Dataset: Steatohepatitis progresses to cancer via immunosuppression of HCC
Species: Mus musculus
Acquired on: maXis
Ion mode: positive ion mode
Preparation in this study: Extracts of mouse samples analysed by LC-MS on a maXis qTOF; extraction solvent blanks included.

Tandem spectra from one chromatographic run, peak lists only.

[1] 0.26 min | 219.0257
S (>50%): m/z 219.0243
W (<15%): m/z 84.0838	126.0242	149.9921	150.0132	155.0409	161.0329	180.9049	185.0299	189.9877

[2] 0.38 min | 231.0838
S (>50%): m/z 231.0824
M (15-50%): m/z 86.0972
W (<15%): m/z 116.9678	132.1048	154.0865	159.0045	162.0095	181.0209	205.0475	214.1156

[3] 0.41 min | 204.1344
S (>50%): m/z 204.1328
M (15-50%): m/z 158.1333
W (<15%): m/z 87.1034	114.0575	120.0811	126.0566	127.0409	134.0833	144.0644	186.0771

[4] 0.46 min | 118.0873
S (>50%): m/z 118.0863
M (15-50%): m/z 100.0802
W (<15%): m/z 93.0723	101.0601

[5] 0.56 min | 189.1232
S (>50%): m/z 189.1224
M (15-50%): m/z 118.0894	143.1152
W (<15%): m/z 84.9603	106.9601	131.0159	141.8282	143.9956	159.9730	167.0535

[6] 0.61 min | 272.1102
S (>50%): m/z 272.1077
W (<15%): m/z 118.0666	123.0579	133.0460	149.0106	155.0758	182.0353	191.0373	231.9711	243.1944

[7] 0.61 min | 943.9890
S (>50%): m/z 943.9883
W (<15%): m/z 272.1159	509.1188	514.4725	605.9916	657.0992	702.7811	711.5843	775.2343	861.1786

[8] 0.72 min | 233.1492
S (>50%): m/z 233.1454
M (15-50%): m/z 86.0971	106.0513	112.9956	175.0161	199.0592	200.1292	215.1361	217.1171
W (<15%): m/z 151.0205

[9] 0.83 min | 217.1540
S (>50%): m/z 217.1538
W (<15%): m/z 84.9624	132.0792	163.0689	173.9529	182.1199	192.0013	194.1281	201.1250	202.1416

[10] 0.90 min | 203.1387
S (>50%): m/z 203.1379
M (15-50%): m/z 86.0997	132.1020
W (<15%): m/z 155.9732	157.1338	173.9834	179.0273	185.1322	186.0771	195.0253

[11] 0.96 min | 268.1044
S (>50%): m/z 136.0605	152.0557	268.1007
M (15-50%): m/z 120.0800	137.0517
W (<15%): m/z 126.0560	126.0942	142.9897	147.0652	230.1553

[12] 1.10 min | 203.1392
S (>50%): m/z 132.1020	203.1361
M (15-50%): m/z 86.0987	87.1021	157.1317
W (<15%): m/z 133.1060	145.1060	167.0773	174.9851	185.1340

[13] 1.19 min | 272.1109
S (>50%): m/z 272.1085
W (<15%): m/z 90.0586	116.9976	156.0925	165.0083	201.0172	215.1422	227.1010	243.2411	270.1425

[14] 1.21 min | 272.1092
S (>50%): m/z 272.1088
W (<15%): m/z 156.0666	171.1396	173.0886	179.0484	195.0202	207.0142	226.1497	254.9327	264.9768

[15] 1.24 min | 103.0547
S (>50%): m/z 103.0550
M (15-50%): m/z 88.0250

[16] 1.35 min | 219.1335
S (>50%): m/z 219.1329
M (15-50%): m/z 86.0982	132.0987	143.9965	173.1275
W (<15%): m/z 87.0594	140.9954	175.0344	184.1000	200.9688

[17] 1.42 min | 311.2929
S (>50%): m/z 311.2919
M (15-50%): m/z 121.1043	123.1351	129.0913	135.1157	215.0535	263.2352	265.2546	282.9044
W (<15%): m/z 264.2445

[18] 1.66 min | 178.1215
S (>50%): m/z 178.1210
M (15-50%): m/z 149.0128
W (<15%): m/z 86.0895	119.0433	129.1003	133.0042	150.0120	154.1924	155.0406	176.0499

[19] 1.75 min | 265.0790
S (>50%): m/z 265.0784
M (15-50%): m/z 86.0986	150.0781
W (<15%): m/z 149.0325	151.0798	165.0756	220.0056	244.1282	248.0776	261.0587

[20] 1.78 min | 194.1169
S (>50%): m/z 194.1166
M (15-50%): m/z 135.0443	170.0599	187.0919
W (<15%): m/z 120.0431	150.0624	172.1244	175.1217	186.1457	188.7891

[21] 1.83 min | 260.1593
S (>50%): m/z 86.0978	171.1114	260.1563
M (15-50%): m/z 101.0697	120.0326	120.0806	129.0644	130.0817	132.1003	143.1198

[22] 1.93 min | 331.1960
S (>50%): m/z 86.0982	213.1587
M (15-50%): m/z 116.0724	132.1004	185.1676	186.1229	211.1468	214.1153	217.1131	313.1844

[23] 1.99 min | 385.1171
S (>50%): m/z 112.0506	190.0609
M (15-50%): m/z 147.0561	187.1069	191.0619	255.0984	367.1031
W (<15%): m/z 86.0993	244.1638	385.1118

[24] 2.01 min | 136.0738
S (>50%): m/z 136.0731
W (<15%): m/z 114.9704	117.0131	119.0475

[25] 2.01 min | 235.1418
S (>50%): m/z 235.1415
M (15-50%): m/z 110.0745	120.0646	164.1173	166.0604	212.1351	226.1370
W (<15%): m/z 129.1054	220.1098	223.1534

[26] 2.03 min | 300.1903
S (>50%): m/z 300.1895
M (15-50%): m/z 86.0993	120.0841	136.0597	169.0932	185.1632	187.1093	229.1514	230.1559
W (<15%): m/z 213.1582

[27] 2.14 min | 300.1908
S (>50%): m/z 229.1523	300.1899
M (15-50%): m/z 86.0983	141.1013	163.0404	169.0988	185.1245	227.1825	283.1807
W (<15%): m/z 157.1298

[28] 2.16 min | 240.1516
S (>50%): m/z 240.1516
M (15-50%): m/z 116.0701	120.0784	133.0378	142.0698	166.0667	177.0978	193.0965	211.1674	229.0471

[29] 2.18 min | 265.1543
S (>50%): m/z 120.0821	265.1531
M (15-50%): m/z 86.0967	121.0876
W (<15%): m/z 104.0538	129.1041	158.0464	162.0528	181.1252	242.1400

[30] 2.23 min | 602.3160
S (>50%): m/z 602.3178
M (15-50%): m/z 187.0744	240.1342	244.0948	315.1297	414.1935	428.2091	527.2852
W (<15%): m/z 269.1271	400.2150

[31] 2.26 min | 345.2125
S (>50%): m/z 86.0987	186.1233	214.1192	215.1395	228.1329	345.2110
M (15-50%): m/z 141.1040	200.1400	203.0818	343.2129

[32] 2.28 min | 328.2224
S (>50%): m/z 116.0700	328.2214
M (15-50%): m/z 86.0985	120.0824	213.1604	215.1375	326.1733
W (<15%): m/z 185.1667	280.1661	326.2115

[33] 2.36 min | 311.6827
S (>50%): m/z 120.0824
M (15-50%): m/z 86.0985	129.1021	131.0802	136.0771	147.1098	159.0768	267.1389	303.1844	311.6822

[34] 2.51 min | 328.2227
S (>50%): m/z 328.2216
M (15-50%): m/z 213.1606	215.1395	229.1562
W (<15%): m/z 86.0976	116.0728	136.0765	211.1445	214.1633	216.1368

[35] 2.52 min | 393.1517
S (>50%): m/z 216.0884	240.0865	393.1493
M (15-50%): m/z 116.0727	120.0830	136.0752	279.1415	300.1076	301.1173	391.2011

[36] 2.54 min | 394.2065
S (>50%): m/z 120.0815	216.0868	279.1364	300.1057	392.2128	394.2006
M (15-50%): m/z 226.1525	228.1329	240.0931	376.1929

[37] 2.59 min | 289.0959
S (>50%): m/z 289.0972
W (<15%): m/z 86.0615	86.0982	103.0639	120.0733	123.1176	147.1168	159.0919	189.0868	251.1458

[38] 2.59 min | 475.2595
S (>50%): m/z 475.2534
M (15-50%): m/z 86.0994	120.0831	136.0749	169.1304	197.1325	215.1418	259.1061	358.1739	473.2385

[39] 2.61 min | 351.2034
S (>50%): m/z 86.0977	123.0569	187.1053	351.2083
M (15-50%): m/z 120.0800	159.1120	233.1678	236.1381	237.0805	278.6931

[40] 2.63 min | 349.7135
S (>50%): m/z 86.0984	116.0705	120.0821	123.0549	136.0759
M (15-50%): m/z 195.0877	208.1421	229.1540	253.1664	348.1995

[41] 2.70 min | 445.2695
S (>50%): m/z 86.0988	219.1346	445.2714
M (15-50%): m/z 162.1133	203.1377	215.1416	229.1554	243.1346	326.2464	443.7540

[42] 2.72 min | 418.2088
S (>50%): m/z 86.0985	416.2391
M (15-50%): m/z 136.0784	156.1064	159.0894	159.1129	205.0936	223.1085	301.1295	418.2104

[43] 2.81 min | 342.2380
S (>50%): m/z 227.1745	229.1537	342.2351
M (15-50%): m/z 86.0980	110.0745	217.0603	340.2171
W (<15%): m/z 187.1111	215.1474	230.1605

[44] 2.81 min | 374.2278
S (>50%): m/z 86.0980	120.0830	215.1371	242.1493	243.1324	374.2259
M (15-50%): m/z 197.1257	244.1322	261.1569	356.2165

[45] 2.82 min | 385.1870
S (>50%): m/z 268.1637	385.1844
M (15-50%): m/z 116.0733	123.0553	155.0822	240.1726	263.1390	270.1773
W (<15%): m/z 231.1738	383.2639

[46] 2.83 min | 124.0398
S (>50%): m/z 124.0404
M (15-50%): m/z 123.0543
W (<15%): m/z 123.9933	124.0874

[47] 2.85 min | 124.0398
S (>50%): m/z 124.0396
W (<15%): m/z 80.0507

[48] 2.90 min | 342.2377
S (>50%): m/z 229.1553	342.2350
M (15-50%): m/z 86.0984	185.1672	211.1422	213.1598
W (<15%): m/z 227.1742	230.1564	339.2204	340.1796

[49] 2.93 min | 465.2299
S (>50%): m/z 120.0801	231.1687	465.2246
M (15-50%): m/z 86.0984	136.0743	215.1410	262.1190	456.7108	462.2728	463.2070

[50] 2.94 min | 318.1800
S (>50%): m/z 318.1778
M (15-50%): m/z 86.0986	159.0910	185.1293	188.0732	205.0925	233.1606	253.1805	301.1513
W (<15%): m/z 120.0650

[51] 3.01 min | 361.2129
S (>50%): m/z 86.0981	120.0821	229.1545	338.2122	359.2159
M (15-50%): m/z 110.0705	147.1091	244.1665	263.1467	361.2180

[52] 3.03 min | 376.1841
S (>50%): m/z 376.1848
M (15-50%): m/z 86.0966	116.0688	120.0790	129.0995	279.1300
W (<15%): m/z 195.0780	215.1425	296.1675	326.1611

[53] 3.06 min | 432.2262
S (>50%): m/z 86.0982	159.0908	262.1171
M (15-50%): m/z 120.0791	143.1183	169.0964	229.1559	245.0909	316.1652	432.2261

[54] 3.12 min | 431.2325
S (>50%): m/z 431.2366
M (15-50%): m/z 86.0962	120.0829	136.0758	159.0939	173.1245	175.1154	231.1691	329.0362	429.2620

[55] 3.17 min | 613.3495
S (>50%): m/z 613.3411
M (15-50%): m/z 242.1499
W (<15%): m/z 136.0779	147.0771	171.1120	211.1068	229.1508	316.1313	335.2932	611.3519

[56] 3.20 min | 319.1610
S (>50%): m/z 319.1605
M (15-50%): m/z 86.0983	120.0837	164.0680	194.0774	222.1151	226.0695	231.1074	246.1040	301.1136

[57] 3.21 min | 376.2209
S (>50%): m/z 205.0969	376.2201
M (15-50%): m/z 86.0983	120.0815	143.1199	188.0700	213.1583	229.1544	245.1291	263.1359

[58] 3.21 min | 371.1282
S (>50%): m/z 166.0862
M (15-50%): m/z 148.0751	291.1696
W (<15%): m/z 86.0980	120.0788	132.0992	167.0901	228.0334	228.1392	273.1590

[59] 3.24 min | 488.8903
S (>50%): m/z 237.1225	488.8871
M (15-50%): m/z 120.0825	136.0756	259.1043	265.1193	478.7121
W (<15%): m/z 86.0975	285.1327	479.2080

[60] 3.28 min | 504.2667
S (>50%): m/z 86.0984	120.0826	357.2140	438.7162
M (15-50%): m/z 132.1027	195.0848	229.1563	403.1966	502.2660	504.2631
